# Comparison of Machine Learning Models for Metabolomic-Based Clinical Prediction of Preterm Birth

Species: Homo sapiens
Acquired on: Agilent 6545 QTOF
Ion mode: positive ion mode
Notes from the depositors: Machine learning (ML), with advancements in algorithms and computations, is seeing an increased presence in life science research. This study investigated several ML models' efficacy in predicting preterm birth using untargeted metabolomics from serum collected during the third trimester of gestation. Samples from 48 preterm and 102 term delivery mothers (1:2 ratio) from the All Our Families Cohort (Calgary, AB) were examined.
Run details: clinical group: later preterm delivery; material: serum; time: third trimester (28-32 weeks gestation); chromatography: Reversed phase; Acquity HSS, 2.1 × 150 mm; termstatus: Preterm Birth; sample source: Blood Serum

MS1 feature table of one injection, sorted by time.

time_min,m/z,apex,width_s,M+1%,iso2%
4.79,414.235,8.7e2,18,-,-
4.79,391.192,5.6e2,6,-,-
4.79,917.528,4.7e2,17,-,-
4.79,126.091,1.1e3,3,-,-
4.79,251.175,1.1e3,3,-,-
4.79,839.481,9.8e2,12,52,-
4.79,830.978,9.3e2,12,81,-
4.79,483.776,7.2e2,14,-,-
4.79,179.068,5.6e2,20,-,-
4.79,698.905,5.5e2,12,-,-
4.79,837.986,5.4e2,15,118,-
4.79,424.732,5.3e2,10,-,-
4.79,861.995,4.3e2,10,-,-
4.80,666.270,5.6e2,3,-,-
4.80,638.382,4.6e2,19,-,-
4.80,527.316,4.2e2,16,-,-
4.80,655.278,3.6e2,2,-,-
4.80,281.097,3.6e2,7,-,-
4.80,835.496,3.6e2,11,-,-
4.81,895.015,7.8e2,12,110,-
4.81,161.057,6.8e2,4,-,-
4.81,120.044,3.9e2,2,-,-
4.81,211.143,1.8e3,3,-,-
4.81,886.010,8.0e2,11,128,-
4.81,839.983,7.1e2,12,72,-
4.81,845.489,4.1e2,17,-,-
4.81,864.408,3.8e2,2,-,-
4.81,152.107,3.5e2,5,-,-
4.81,539.666,3.5e2,5,-,-
4.82,894.015,5.3e2,16,-,-
4.82,120.980,3.7e2,13,-,-
4.82,666.770,3.5e2,2,-,-
4.82,165.088,1.7e3,3,-,-
4.82,698.404,8.1e2,12,52,-
4.82,472.283,6.7e2,14,67,-
4.82,896.017,4.7e2,11,-,-
4.82,917.029,4.7e2,11,-,-
4.82,790.953,4.4e2,13,-,-
4.83,272.185,1.8e3,3,-,-
4.83,318.164,1.6e3,3,27,-
